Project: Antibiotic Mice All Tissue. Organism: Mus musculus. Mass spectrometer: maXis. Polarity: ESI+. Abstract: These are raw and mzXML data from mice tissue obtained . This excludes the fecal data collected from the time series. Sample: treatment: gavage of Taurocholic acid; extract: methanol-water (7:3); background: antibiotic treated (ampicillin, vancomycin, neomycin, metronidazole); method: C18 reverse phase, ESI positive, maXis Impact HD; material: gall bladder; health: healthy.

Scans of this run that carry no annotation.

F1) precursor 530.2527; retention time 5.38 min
116.0162:15 121.0994:12 130.0488:14 133.1030:10 136.1171:10 139.0239:13 140.0207:12 145.0597:100 147.0277:11 147.0728:10 155.1435:35 162.0251:14 169.0344:11 189.1601:10 199.0707:32 211.0690:53 212.1454:11 214.1538:10 222.1846:98 223.1878:11 237.1618:18 238.1679:18 239.1493:17 240.1976:13 246.1864:10 262.1776:15 263.1501:59 280.1756:57 281.1618:12 282.1625:10 298.1909:14 300.1939:10 308.1657:88 310.1563:11 401.2054:18 455.2008:13

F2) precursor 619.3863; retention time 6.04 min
147.9903:5 151.0733:21 167.9314:5 177.0940:7 191.0975:6 192.1080:7 268.9845:5 287.9453:18 289.9435:6 291.0771:5 331.9550:19 332.9292:7 333.9535:6 351.9627:6 352.9386:9 353.9557:5 393.9727:34 394.9721:5 395.9442:6 413.9697:9 415.9731:13 437.1889:11 439.2232:6 443.3680:5 455.9825:23 457.9806:11 475.9975:20 477.9294:6 477.9860:35 479.0178:5 495.9997:7 540.0059:100 540.9570:5 541.0458:5 558.0151:42 576.2149:4

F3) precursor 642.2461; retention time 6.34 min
61.9148:5 95.0634:7 130.0467:6 131.0880:6 146.9838:17 166.0917:6 184.0733:8 184.0975:6 206.0537:11 303.9918:9 305.9392:7 305.9815:100 306.9830:16 467.3113:9 483.2404:6 642.2493:10

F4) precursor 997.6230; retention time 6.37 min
184.0718:96 185.0753:11 478.2917:4 479.2854:4 520.3381:100 521.3414:34 522.3434:12 542.3127:6 543.3241:7 544.3502:4 566.3237:12

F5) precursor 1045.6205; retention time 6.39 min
184.0728:100 185.0765:8 520.3404:46 521.3284:13 524.2603:6 542.3222:18 543.3210:8 544.2877:5 544.3404:39 545.3415:13 566.3118:5 568.3365:9

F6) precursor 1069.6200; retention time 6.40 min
184.0723:100 186.0829:5 520.3427:8 542.3212:33 543.3307:14 544.2927:7 544.3461:54 545.2895:5 545.3333:15 548.2666:12 566.3215:15 567.3264:15 568.3387:26 569.3513:8 570.2421:5 590.3243:6 591.3210:9

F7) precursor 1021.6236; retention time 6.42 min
104.1103:5 184.0730:36 520.3384:100 521.3377:34 522.3480:11 542.3156:23 543.3193:6 544.3385:13 545.3371:4

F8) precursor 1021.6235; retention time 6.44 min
104.1060:13 184.0752:15 520.3377:100 521.3433:32 544.3453:9

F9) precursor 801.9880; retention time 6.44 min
104.1061:32 184.0736:6 483.2444:8 507.2469:4 520.3414:57 521.3432:14 542.3220:100 543.3289:38 544.3340:40 545.3365:5 546.3485:4 566.3204:28

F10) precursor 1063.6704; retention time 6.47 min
104.1074:17 184.0737:9 520.3398:100 521.3428:31 522.3483:5 542.3229:24 543.3241:7 544.3405:96 545.3445:28 546.3436:6 1061.6487:5 1063.6741:37

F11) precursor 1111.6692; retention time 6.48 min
104.1068:40 184.0733:14 483.2532:4 520.3370:15 521.3572:4 526.3242:4 542.3227:30 543.3199:7 544.2674:4 544.3407:100 545.3383:26 566.3189:18 567.3305:5 568.3390:90 569.3450:30 570.3453:5 590.3243:20 591.3270:7 1109.6471:7 1111.6759:44

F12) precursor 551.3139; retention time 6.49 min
86.0973:7 104.1081:100 105.1043:5 123.1124:5 171.1199:5 184.0739:32 240.0987:6 300.0121:5 314.0637:5 337.1572:8 363.2796:6 385.2672:11 463.2267:6 483.2407:20 507.2565:10 520.1814:5 520.3355:5 526.3293:6 536.3415:5 542.2824:6 542.3262:6

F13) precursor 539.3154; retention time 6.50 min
104.1071:70 146.9845:10 184.0796:5 483.2492:100 484.2561:8

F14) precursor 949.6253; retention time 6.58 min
184.0732:100 185.0717:10 436.2781:4 496.3394:64 497.3415:18 518.3128:7 519.3196:5

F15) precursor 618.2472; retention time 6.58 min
104.1074:24 146.9803:22 149.1262:13 151.1490:12 178.0320:15 184.0710:15 191.1778:13 199.0187:39 267.9397:16 272.9304:12 305.9832:100 306.9850:16 309.9508:13 331.9442:16 333.9523:13 336.9429:15 351.9503:12 393.9659:24 395.9741:21 413.9728:20 415.9852:16 437.2048:11 455.9852:27 457.9914:11 475.9862:28 477.9916:81 498.9636:14 499.2146:11 540.0018:97 558.0093:29

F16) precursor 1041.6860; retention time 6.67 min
104.1070:19 184.0736:18 496.2674:6 496.3393:100 497.3430:26 518.3218:15 519.3129:5 544.3393:5 546.3569:78 547.3588:26 568.3359:5 1041.6924:29

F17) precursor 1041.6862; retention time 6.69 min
104.1071:25 184.0732:19 478.3361:6 496.2428:5 496.3398:100 497.3399:28 499.3410:4 518.3214:38 519.3231:8 544.3326:8 546.3556:99 547.3610:30 548.3535:5 568.3326:5 1041.6819:37

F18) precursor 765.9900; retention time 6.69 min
104.1070:42 105.1181:5 184.0742:5 304.1303:6 372.8791:5 459.2476:17 496.3439:9 497.3427:11 515.7429:5 518.1208:6 518.2608:14 518.3189:100 519.3254:28 520.3402:8 690.1415:5

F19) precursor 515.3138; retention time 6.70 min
104.1071:55 146.9829:9 313.2714:6 459.2479:100 460.2517:5

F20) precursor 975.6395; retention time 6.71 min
104.1080:18 184.0718:10 478.3342:5 496.3388:100 497.3423:33 498.3511:5 518.3085:9 519.3028:5

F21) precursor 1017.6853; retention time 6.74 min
104.1075:16 124.9987:5 184.0729:95 185.0713:6 478.3398:6 496.3418:100 497.3524:23 498.3416:9 499.3495:5 504.3578:6 518.3220:32 522.2664:6 522.3529:70 523.3533:34 524.3657:9 534.3530:4 544.3349:5 545.3484:6 625.4539:5 1017.6888:20

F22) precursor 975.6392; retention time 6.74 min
184.0713:15 496.3417:100 497.3437:36 498.3521:6 518.2983:4 546.3413:5

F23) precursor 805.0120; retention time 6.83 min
104.1068:12 485.2631:5 522.3405:5 544.3361:100 545.3421:27 546.3464:5

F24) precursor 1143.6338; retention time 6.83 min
104.1077:5 184.0726:8 522.3561:100 523.3647:36 524.3586:6 544.3368:12 545.3439:5

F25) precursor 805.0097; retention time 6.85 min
104.1062:27 485.2639:13 544.3336:100 545.3371:18 546.3508:6

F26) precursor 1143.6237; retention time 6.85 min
104.1039:6 184.0724:6 522.3521:100 523.3594:31 524.3564:9 544.3353:20 545.3353:6

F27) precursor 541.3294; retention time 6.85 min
104.1067:49 146.9799:5 184.0739:5 485.2638:100 486.2687:7

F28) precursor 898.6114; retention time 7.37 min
104.1071:25 487.2799:21 488.2780:10 546.3519:100 547.3571:23 548.3696:7

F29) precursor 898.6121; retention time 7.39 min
104.1080:34 105.1103:5 487.2772:29 546.3498:100 547.3539:33 548.3586:6

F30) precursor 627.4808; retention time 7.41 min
86.0952:5 102.0917:6 106.0516:6 167.0701:20 184.0759:11 185.1351:8 268.0010:5 323.2503:9 325.1892:13 325.2337:100 326.2350:16 384.1804:6 431.3557:11 459.1874:5

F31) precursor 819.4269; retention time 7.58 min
162.9060:28 163.9069:8 351.2491:100 352.2520:18 353.2527:8

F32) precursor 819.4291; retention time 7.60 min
162.9086:22 163.9024:4 180.9219:6 184.0669:6 351.2485:100 352.2491:21 487.2748:4 638.4702:4

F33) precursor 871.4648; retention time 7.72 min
162.9084:19 163.9070:13 180.8925:5 184.0683:8 351.2580:5 377.2174:8 377.2661:100 378.2708:21 621.2870:7 750.2910:5

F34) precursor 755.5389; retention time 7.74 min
377.2657:14 401.2647:100 402.2690:17 403.2728:7

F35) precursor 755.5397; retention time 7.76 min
377.2664:33 378.2665:8 401.2664:100 402.2686:26 403.2752:5

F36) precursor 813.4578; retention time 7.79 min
246.2226:4 337.2750:5 377.2222:8 377.2644:100 378.2667:23 379.2726:7 387.1605:11 413.1632:11 414.1934:6 442.1724:4 443.1868:12

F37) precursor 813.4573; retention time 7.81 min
184.0728:13 377.2107:5 377.2667:100 378.2654:18 387.1483:7 413.1712:16 443.1840:8 445.1663:4

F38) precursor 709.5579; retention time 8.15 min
184.0693:8 353.2657:100 354.2687:22 377.2659:33 378.2667:12 379.2836:76 380.2873:21 381.2824:8

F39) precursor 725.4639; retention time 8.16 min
102.9487:5 133.0871:4 182.9809:5 184.0744:11 184.9783:5 195.9603:9 197.9611:100 198.9615:24 215.9747:9 231.0289:4 355.1636:11 375.1804:9 385.1622:9 391.2851:6 395.3084:7 399.1725:9 409.2061:4 411.1815:7 413.1935:14 414.2002:6 427.1754:7 429.1897:7 590.4149:5

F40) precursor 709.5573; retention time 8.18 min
353.2650:100 354.2688:21 379.2803:69 380.2852:15
